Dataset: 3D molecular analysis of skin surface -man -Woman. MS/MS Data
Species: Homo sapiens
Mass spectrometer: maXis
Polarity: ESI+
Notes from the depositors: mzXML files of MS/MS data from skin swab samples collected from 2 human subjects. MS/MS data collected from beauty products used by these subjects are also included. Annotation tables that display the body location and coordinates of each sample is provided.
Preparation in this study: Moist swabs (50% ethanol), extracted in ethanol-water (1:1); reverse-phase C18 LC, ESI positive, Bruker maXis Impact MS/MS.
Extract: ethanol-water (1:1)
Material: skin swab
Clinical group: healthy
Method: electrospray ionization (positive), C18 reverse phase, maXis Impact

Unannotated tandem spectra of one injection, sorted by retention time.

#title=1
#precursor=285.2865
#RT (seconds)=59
M/Z,rel. int.
96.087,716
103.084,760
116.967,477
157.123,388
165.002,582
205.104,686
205.198,612
207.207,746
224.904,522
226.986,656
227.082,447
238.983,626
244.942,522
250.953,522
265.255,760
266.258,612
283.140,999
283.243,641
$$$$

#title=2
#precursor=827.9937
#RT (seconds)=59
M/Z,rel. int.
247.941,232
280.134,331
399.011,265
414.256,238
416.897,232
443.467,311
450.249,265
563.923,245
602.808,232
604.896,271
665.970,304
709.691,225
741.922,251
742.481,271
810.966,232
818.088,298
825.969,999
827.985,225
$$$$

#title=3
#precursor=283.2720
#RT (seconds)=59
M/Z,rel. int.
132.959,810
153.122,740
160.998,723
169.107,844
187.166,500
198.016,517
209.191,947
221.038,827
222.009,568
235.104,740
247.985,637
248.242,534
264.973,999
265.252,620
267.243,637
268.070,551
281.034,551
281.101,586
$$$$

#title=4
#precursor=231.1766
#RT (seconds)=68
M/Z,rel. int.
98.988,233
116.069,255
118.088,216
118.094,267
130.090,255
155.114,255
158.974,250
183.116,482
184.110,250
189.123,380
189.956,267
190.975,375
205.158,290
211.130,261
212.103,284
223.099,244
229.092,216
229.119,999
$$$$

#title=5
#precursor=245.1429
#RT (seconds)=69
M/Z,rel. int.
109.098,326
128.946,540
179.108,500
183.100,999
184.805,143
188.989,449
205.096,367
216.136,510
219.057,510
228.090,612
228.163,479
229.129,479
241.117,285
243.105,510
$$$$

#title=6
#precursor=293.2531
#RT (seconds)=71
M/Z,rel. int.
112.107,161
135.020,40
136.077,154
140.101,124
141.907,205
144.941,37
160.134,999
161.137,151
167.087,184
188.795,181
217.050,127
228.936,97
247.105,158
256.882,124
273.204,268
290.189,80
$$$$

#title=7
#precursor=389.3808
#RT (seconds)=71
M/Z,rel. int.
83.078,287
133.011,594
149.030,999
150.018,376
180.996,455
261.023,326
302.110,297
311.170,366
317.106,277
323.224,336
345.018,326
346.031,326
350.037,307
352.226,346
356.286,534
358.129,583
358.694,445
372.180,396
$$$$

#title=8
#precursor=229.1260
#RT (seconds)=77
M/Z,rel. int.
111.014,254
112.954,272
113.986,206
118.086,339
128.894,230
137.133,224
154.982,309
166.106,327
180.007,248
182.967,321
183.113,999
184.114,285
185.002,212
185.993,297
186.075,309
189.953,315
195.103,266
221.968,333
$$$$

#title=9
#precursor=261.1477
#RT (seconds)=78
M/Z,rel. int.
125.095,608
132.100,956
140.981,890
169.017,847
174.993,977
198.114,933
199.944,369
201.004,847
201.023,847
201.102,999
245.092,521
255.239,890
$$$$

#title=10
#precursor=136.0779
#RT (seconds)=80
M/Z,rel. int.
98.099,365
121.040,430
121.088,999
134.119,537
136.081,569
$$$$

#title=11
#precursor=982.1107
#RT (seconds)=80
M/Z,rel. int.
306.815,369
327.917,261
356.967,342
367.919,270
405.930,243
439.724,324
446.019,360
565.942,297
648.830,315
671.068,324
745.026,360
767.325,279
789.976,270
806.964,270
842.123,306
922.004,999
943.974,234
943.993,288
$$$$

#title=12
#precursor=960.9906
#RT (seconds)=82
M/Z,rel. int.
123.093,849
132.988,999
302.868,666
324.154,866
387.167,550
446.107,616
509.141,699
542.820,666
602.920,416
612.836,733
682.812,582
786.936,433
790.043,816
792.859,550
835.823,449
869.731,882
948.136,416
957.987,916
$$$$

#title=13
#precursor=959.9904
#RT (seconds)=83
M/Z,rel. int.
195.047,87
488.844,550
499.185,246
511.893,478
529.210,217
529.548,159
546.870,420
559.814,304
610.301,507
751.815,521
785.491,622
896.038,333
919.379,348
927.847,333
956.058,507
957.972,536
958.018,753
959.987,999
$$$$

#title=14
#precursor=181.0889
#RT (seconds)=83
M/Z,rel. int.
97.971,476
111.970,308
115.006,355
140.899,364
141.931,252
141.957,999
155.070,355
179.070,401
181.090,411
$$$$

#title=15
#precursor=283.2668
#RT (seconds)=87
M/Z,rel. int.
104.081,547
109.102,654
123.120,666
125.095,999
161.982,476
162.986,416
163.146,725
164.920,523
191.994,773
196.956,785
201.187,749
221.082,547
243.230,761
243.297,380
246.205,428
247.171,464
265.251,297
$$$$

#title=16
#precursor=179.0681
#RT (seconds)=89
M/Z,rel. int.
108.988,944
125.111,908
136.049,999
146.948,745
149.974,963
151.114,981
177.048,836
$$$$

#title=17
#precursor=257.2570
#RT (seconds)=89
M/Z,rel. int.
104.986,999
108.050,589
117.088,803
128.962,553
131.132,910
159.967,571
175.041,803
179.996,856
185.989,607
192.184,553
195.061,749
195.122,607
196.105,874
206.152,589
237.935,571
240.185,500
241.151,250
242.107,428
$$$$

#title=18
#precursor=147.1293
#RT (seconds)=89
M/Z,rel. int.
106.020,396
110.979,314
111.977,314
117.955,215
120.111,941
121.099,339
129.116,999
129.961,297
130.001,339
130.097,462
144.998,339
147.132,694
$$$$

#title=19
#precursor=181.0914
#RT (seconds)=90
M/Z,rel. int.
97.967,456
110.064,336
125.057,423
137.075,217
138.919,369
139.965,500
141.958,999
159.072,348
163.019,358
$$$$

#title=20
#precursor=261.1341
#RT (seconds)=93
M/Z,rel. int.
191.121,372
203.052,313
203.071,157
203.787,274
205.004,294
221.029,490
224.030,353
228.129,460
244.114,372
259.078,421
261.131,999
$$$$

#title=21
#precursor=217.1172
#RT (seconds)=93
M/Z,rel. int.
120.076,562
137.964,531
158.969,999
174.993,500
181.122,812
193.004,812
193.945,578
201.111,672
202.105,437
204.244,500
205.241,687
215.096,625
$$$$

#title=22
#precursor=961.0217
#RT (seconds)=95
M/Z,rel. int.
135.006,744
215.069,957
395.889,340
435.727,638
496.401,978
621.036,978
674.868,638
688.126,999
712.790,935
779.767,595
782.760,829
804.710,468
825.962,786
870.700,701
957.986,595
959.019,553
$$$$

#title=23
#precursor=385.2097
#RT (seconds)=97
M/Z,rel. int.
116.069,901
199.064,470
209.955,705
211.006,823
226.111,725
278.907,999
294.947,803
323.245,744
324.947,196
325.090,490
328.797,568
344.157,627
374.172,666
$$$$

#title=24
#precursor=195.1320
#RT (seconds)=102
M/Z,rel. int.
104.079,478
133.090,500
151.950,542
154.966,999
175.993,340
177.003,414
192.162,404
192.977,478
193.046,627
193.176,563
$$$$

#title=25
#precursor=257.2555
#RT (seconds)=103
M/Z,rel. int.
120.871,304
121.099,225
139.114,212
141.055,298
168.968,185
191.176,212
195.139,159
215.031,284
225.074,265
237.107,99
237.221,218
238.974,324
239.008,337
239.150,999
240.160,245
255.112,212
255.242,212
$$$$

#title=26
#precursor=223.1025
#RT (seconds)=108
M/Z,rel. int.
99.871,442
136.019,826
141.095,980
153.019,999
159.972,903
163.070,942
191.024,692
202.012,423
221.082,788
$$$$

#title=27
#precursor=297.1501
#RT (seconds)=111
M/Z,rel. int.
99.079,583
120.078,510
136.023,489
151.046,531
153.164,541
184.813,479
192.924,437
215.207,448
218.059,531
219.072,500
223.042,489
237.129,468
239.094,666
251.236,458
257.249,687
260.079,604
279.132,999
295.115,520
$$$$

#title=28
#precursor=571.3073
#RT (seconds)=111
M/Z,rel. int.
117.066,452
124.005,179
125.967,358
181.935,330
213.025,207
226.803,302
256.953,292
266.986,405
295.689,320
297.140,999
298.150,377
298.186,217
311.072,170
319.122,151
366.063,386
404.064,217
457.477,405
476.906,311
$$$$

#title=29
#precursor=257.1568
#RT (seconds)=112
M/Z,rel. int.
95.087,389
97.067,351
100.987,359
111.079,999
112.086,770
115.089,480
130.052,549
147.080,534
157.130,412
169.004,366
173.155,420
174.988,359
189.964,343
195.102,366
240.151,404
250.118,374
255.115,374
257.155,739
$$$$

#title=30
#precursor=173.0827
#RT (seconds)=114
M/Z,rel. int.
84.979,787
90.979,711
107.086,621
114.091,726
130.010,696
141.055,636
152.972,378
157.058,999
158.120,393
159.110,636
$$$$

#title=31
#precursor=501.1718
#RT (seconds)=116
M/Z,rel. int.
94.042,862
137.063,666
163.968,999
182.961,803
207.024,979
211.090,862
213.104,764
284.156,862
285.005,764
289.092,803
295.183,803
299.152,568
315.082,745
319.120,725
350.015,685
357.971,862
373.144,509
435.233,803
$$$$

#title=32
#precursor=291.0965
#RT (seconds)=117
M/Z,rel. int.
118.059,178
123.050,221
135.115,178
139.040,643
140.046,187
147.043,230
158.122,213
160.135,999
165.052,287
166.048,239
179.071,261
193.162,204
221.115,226
259.065,191
273.071,169
273.216,434
274.224,265
274.280,230
$$$$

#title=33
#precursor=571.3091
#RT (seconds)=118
M/Z,rel. int.
97.992,158
180.036,178
196.124,182
224.099,213
250.023,197
255.121,130
280.111,150
293.101,142
295.125,118
297.143,999
297.200,213
298.143,146
300.189,142
342.777,174
359.173,205
369.111,174
427.146,166
495.085,186
$$$$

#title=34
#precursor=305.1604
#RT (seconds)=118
M/Z,rel. int.
100.909,274
113.055,245
124.053,188
137.059,999
160.846,280
167.981,194
188.016,251
213.086,68
215.096,240
219.101,228
244.992,223
245.039,114
245.101,228
286.273,91
305.160,394
$$$$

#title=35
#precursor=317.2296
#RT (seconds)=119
M/Z,rel. int.
102.090,754
107.070,774
119.021,999
123.095,836
158.080,836
163.040,979
194.062,632
213.011,856
216.130,917
229.098,734
245.004,999
252.101,897
257.128,836
263.023,876
271.111,836
315.068,693
315.142,652
315.245,876
$$$$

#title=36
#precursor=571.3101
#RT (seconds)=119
M/Z,rel. int.
121.046,181
152.029,152
172.878,101
195.036,130
216.189,146
226.962,117
250.161,130
279.126,143
284.343,149
297.143,999
298.147,346
318.852,105
405.020,162
482.052,117
497.364,127
519.494,159
526.515,159
544.959,105
$$$$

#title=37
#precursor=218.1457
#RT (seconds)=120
M/Z,rel. int.
99.043,372
113.982,372
130.999,309
141.052,327
144.081,399
155.106,300
165.025,508
168.107,463
170.118,354
174.994,327
177.037,254
183.102,999
199.958,354
201.006,272
201.116,372
$$$$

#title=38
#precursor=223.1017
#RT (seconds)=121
M/Z,rel. int.
131.008,932
137.059,749
161.977,616
179.122,666
182.913,500
185.024,516
194.078,982
195.910,400
202.049,832
206.211,632
211.859,632
218.248,999
221.079,450
221.123,716
$$$$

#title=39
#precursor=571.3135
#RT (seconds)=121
M/Z,rel. int.
152.036,105
185.051,129
212.082,118
249.297,115
253.101,97
297.143,999
298.140,207
299.160,100
303.086,126
307.153,121
308.969,102
317.191,129
318.096,134
320.243,134
371.182,105
377.950,94
424.005,118
569.294,157
$$$$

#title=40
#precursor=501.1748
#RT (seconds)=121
M/Z,rel. int.
97.992,622
148.087,521
169.058,999
203.054,594
205.056,608
222.986,637
239.978,521
250.077,695
297.137,883
298.158,565
320.015,565
340.827,594
343.116,637
344.855,666
351.203,811
374.175,579
450.025,782
484.353,666
$$$$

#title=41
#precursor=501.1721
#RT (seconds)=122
M/Z,rel. int.
122.097,671
137.066,934
151.107,639
177.058,622
193.010,884
236.997,950
237.935,769
291.084,590
297.139,688
303.134,573
304.126,688
341.235,622
383.884,557
395.056,934
413.118,671
483.735,966
497.035,999
499.221,819
$$$$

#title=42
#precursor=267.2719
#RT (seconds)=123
M/Z,rel. int.
107.084,491
120.080,796
127.073,660
132.972,711
134.058,609
135.924,796
175.984,762
185.078,830
214.011,643
219.015,931
233.231,813
237.034,677
238.095,847
239.069,999
246.052,863
248.989,847
258.080,559
265.106,745
$$$$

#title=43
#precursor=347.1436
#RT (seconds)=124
M/Z,rel. int.
110.039,118
125.061,169
139.041,153
146.012,99
153.057,137
154.060,131
154.111,131
156.034,104
185.081,999
197.078,131
235.095,126
251.104,145
285.035,104
287.098,123
308.948,171
320.104,126
323.216,123
345.158,246
$$$$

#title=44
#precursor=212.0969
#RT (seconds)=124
M/Z,rel. int.
109.064,341
139.986,382
153.056,187
169.986,276
170.968,268
171.140,317
177.087,276
181.052,325
183.139,292
185.132,97
195.119,552
202.086,422
210.197,284
212.100,999
$$$$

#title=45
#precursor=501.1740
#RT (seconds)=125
M/Z,rel. int.
110.068,753
120.080,648
137.061,666
181.050,771
185.016,876
254.994,771
285.069,543
330.122,788
349.140,824
362.053,788
383.097,666
399.055,806
422.188,999
447.150,824
463.108,648
467.061,999
467.121,561
498.159,788
$$$$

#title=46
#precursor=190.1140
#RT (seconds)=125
M/Z,rel. int.
98.954,349
100.967,277
129.061,241
131.962,295
144.056,301
144.103,999
145.111,301
149.894,175
149.965,253
151.886,162
154.131,241
157.060,295
167.192,325
167.973,247
170.981,289
171.098,229
172.099,217
175.114,361
$$$$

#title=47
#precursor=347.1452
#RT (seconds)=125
M/Z,rel. int.
110.039,127
123.005,139
125.026,136
125.057,276
135.009,118
139.036,142
153.054,312
169.089,118
181.052,115
185.080,999
197.045,145
219.013,118
256.120,115
270.018,133
341.360,127
344.670,173
344.925,118
345.144,291
$$$$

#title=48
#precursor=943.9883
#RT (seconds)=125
M/Z,rel. int.
133.057,228
363.114,213
396.007,233
493.218,213
573.151,193
577.390,249
596.545,167
625.652,208
691.696,208
716.285,208
723.563,254
753.578,183
803.056,238
844.961,188
853.021,167
873.062,162
877.024,294
943.976,999
$$$$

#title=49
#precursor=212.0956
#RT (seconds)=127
M/Z,rel. int.
97.029,999
117.032,568
120.011,930
123.969,586
131.056,913
136.153,534
157.135,758
166.090,620
169.125,672
170.058,620
195.036,913
195.067,741
195.094,844
195.119,517
202.038,930
$$$$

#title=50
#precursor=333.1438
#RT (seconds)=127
M/Z,rel. int.
137.061,480
167.069,999
183.064,220
210.180,198
215.139,265
223.024,254
231.106,220
239.073,316
241.037,248
241.058,209
242.101,277
244.989,209
245.082,322
262.053,271
275.094,231
278.963,186
313.276,220
321.216,265
$$$$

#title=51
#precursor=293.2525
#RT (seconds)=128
M/Z,rel. int.
102.089,145
112.114,165
136.082,259
139.040,185
140.045,161
160.134,999
161.127,185
162.058,148
179.041,175
185.081,148
200.074,141
207.073,172
220.048,141
235.094,158
241.077,138
273.206,151
277.117,188
291.156,145
$$$$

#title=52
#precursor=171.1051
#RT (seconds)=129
M/Z,rel. int.
90.979,842
126.036,999
128.953,894
141.059,736
143.121,666
144.103,544
154.112,596
155.069,789
169.092,526
$$$$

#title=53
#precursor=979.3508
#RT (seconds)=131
M/Z,rel. int.
88.016,248
137.061,243
275.071,271
344.134,248
456.545,333
462.055,226
501.151,999
502.142,350
503.155,237
659.141,237
672.094,293
681.262,231
688.094,271
733.015,293
883.648,282
922.000,226
926.174,310
977.422,226
$$$$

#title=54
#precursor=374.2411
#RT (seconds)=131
M/Z,rel. int.
132.106,559
149.064,571
155.111,464
161.096,405
179.034,416
181.060,559
225.113,512
269.159,464
271.098,571
283.026,476
284.068,654
288.195,523
295.084,488
303.037,571
321.155,476
341.044,476
357.213,999
359.214,619
$$$$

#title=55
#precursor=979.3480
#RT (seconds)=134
M/Z,rel. int.
186.073,226
205.016,200
350.957,226
420.917,282
429.032,148
438.682,182
449.130,165
501.155,999
502.154,439
528.752,235
550.170,161
554.824,217
579.142,195
602.700,178
657.808,165
665.102,143
922.015,156
922.032,400
$$$$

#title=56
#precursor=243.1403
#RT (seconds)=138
M/Z,rel. int.
77.006,255
115.078,261
119.071,320
132.106,313
158.838,333
169.135,509
181.090,209
197.048,255
197.129,999
198.133,255
204.853,287
209.123,398
211.101,320
211.133,255
241.098,294
241.144,176
$$$$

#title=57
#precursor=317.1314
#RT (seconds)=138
M/Z,rel. int.
133.027,401
139.035,401
147.047,416
149.061,372
167.075,430
187.076,394
193.048,438
194.058,795
197.081,999
209.084,940
217.120,379
222.059,452
227.089,372
251.092,890
253.096,445
263.090,955
281.100,817
315.229,474
$$$$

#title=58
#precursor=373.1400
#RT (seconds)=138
M/Z,rel. int.
110.072,505
156.077,404
186.078,449
223.072,359
239.137,426
242.184,539
265.190,505
271.010,550
274.131,730
282.996,415
297.118,516
309.011,460
311.313,505
341.139,426
353.145,494
357.214,999
358.234,483
364.184,494
$$$$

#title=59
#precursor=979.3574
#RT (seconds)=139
M/Z,rel. int.
167.082,87
194.061,73
205.038,71
215.049,98
237.125,82
347.127,85
353.036,93
399.094,82
490.680,77
497.211,75
499.151,87
501.157,999
501.290,109
502.158,454
503.158,71
513.704,84
675.979,89
885.109,91
$$$$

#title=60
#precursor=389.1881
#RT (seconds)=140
M/Z,rel. int.
167.034,487
175.017,414
193.040,585
193.079,426
196.082,500
241.138,585
242.159,999
243.120,536
268.085,512
280.284,609
295.258,475
311.120,682
331.313,609
351.341,475
369.199,402
371.148,512
371.266,561
387.096,512
$$$$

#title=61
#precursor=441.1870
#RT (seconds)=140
M/Z,rel. int.
115.083,636
127.102,506
159.092,688
167.076,752
171.090,519
184.080,649
243.157,675
244.055,545
279.009,571
323.127,584
355.310,532
357.094,610
378.277,740
398.708,661
405.204,623
417.108,649
426.204,584
438.010,999
$$$$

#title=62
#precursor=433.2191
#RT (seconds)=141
M/Z,rel. int.
103.882,781
125.068,999
202.977,708
211.098,944
243.132,726
254.156,781
257.135,781
259.055,799
274.190,908
284.136,690
299.107,726
304.077,981
305.070,981
316.132,654
317.141,908
326.264,726
370.921,799
401.084,636
$$$$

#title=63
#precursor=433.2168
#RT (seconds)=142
M/Z,rel. int.
129.018,749
135.947,609
178.135,703
200.146,625
231.169,780
248.066,718
280.041,937
283.260,640
284.118,718
302.134,999
329.085,718
335.061,609
367.076,765
376.816,765
390.187,593
399.472,718
410.094,625
431.227,812
$$$$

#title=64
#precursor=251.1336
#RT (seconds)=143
M/Z,rel. int.
79.887,691
121.037,764
123.084,529
160.995,734
191.024,558
193.087,588
193.125,750
197.078,588
205.010,558
207.018,823
208.070,691
213.083,646
215.101,793
231.060,999
232.079,573
249.070,823
249.146,588
249.218,529
$$$$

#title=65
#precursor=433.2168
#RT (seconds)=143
M/Z,rel. int.
125.964,982
142.032,745
153.093,728
180.111,694
219.139,644
224.858,593
249.149,999
267.154,627
274.147,610
286.124,627
302.130,593
321.212,610
344.167,694
357.726,610
362.083,762
413.162,745
431.128,678
431.260,644
$$$$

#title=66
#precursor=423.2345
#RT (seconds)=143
M/Z,rel. int.
104.109,670
140.040,947
181.049,999
193.078,644
228.051,605
250.079,552
263.149,473
270.901,552
291.074,762
292.081,473
318.944,552
333.057,526
364.085,592
365.955,473
384.188,605
402.213,473
403.119,513
405.096,434
$$$$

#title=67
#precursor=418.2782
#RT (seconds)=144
M/Z,rel. int.
183.983,348
201.938,384
223.173,282
225.061,405
247.099,290
251.151,442
270.116,297
333.188,405
358.995,261
361.988,290
369.206,427
388.126,348
401.100,304
401.162,304
401.238,999
402.236,326
403.259,348
415.228,311
$$$$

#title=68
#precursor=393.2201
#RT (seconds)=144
M/Z,rel. int.
140.991,698
168.076,999
179.108,682
203.074,730
214.054,904
215.145,825
221.052,888
227.072,730
256.270,745
266.098,793
273.015,999
279.165,793
294.264,745
301.122,808
333.238,904
338.124,777
376.148,730
391.200,713
$$$$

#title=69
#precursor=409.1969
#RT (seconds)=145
M/Z,rel. int.
115.883,535
123.047,746
156.965,732
171.150,577
198.074,746
209.093,633
259.033,690
289.098,535
325.061,591
333.231,675
335.156,943
344.847,563
353.182,816
371.205,999
387.221,563
393.212,591
401.172,549
407.185,675
$$$$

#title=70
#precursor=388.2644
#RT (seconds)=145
M/Z,rel. int.
149.023,189
152.107,158
173.126,193
178.126,197
207.139,177
207.161,185
209.105,162
219.130,212
221.141,174
225.148,170
238.967,231
254.035,158
305.154,158
318.010,185
350.163,166
371.227,999
372.224,340
385.230,185
$$$$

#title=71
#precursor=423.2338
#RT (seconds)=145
M/Z,rel. int.
110.064,821
123.009,713
137.065,678
162.065,821
206.057,713
241.076,785
249.900,732
272.069,928
285.112,892
317.109,785
330.878,803
331.077,964
333.137,892
336.078,964
371.078,678
385.035,999
389.024,803
421.207,874
$$$$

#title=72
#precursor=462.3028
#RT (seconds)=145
M/Z,rel. int.
109.131,648
209.079,999
217.120,461
227.060,439
231.148,527
251.122,516
267.180,450
279.115,461
283.076,505
285.132,461
319.040,494
333.177,450
381.979,428
389.107,417
428.120,417
439.694,538
445.220,428
445.262,834
$$$$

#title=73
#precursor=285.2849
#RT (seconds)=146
M/Z,rel. int.
131.051,258
179.103,270
188.098,247
199.168,230
210.130,281
220.012,213
233.125,247
243.126,208
244.052,230
247.127,208
267.144,253
268.160,219
269.109,219
270.158,196
275.104,219
281.174,196
283.116,455
283.150,999
$$$$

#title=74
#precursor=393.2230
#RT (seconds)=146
M/Z,rel. int.
134.120,571
149.025,999
155.198,674
167.071,519
187.144,700
193.139,609
209.131,571
247.124,609
259.052,532
283.150,532
292.127,792
314.171,648
317.985,687
339.179,571
345.002,545
363.128,584
390.765,493
391.670,584
$$$$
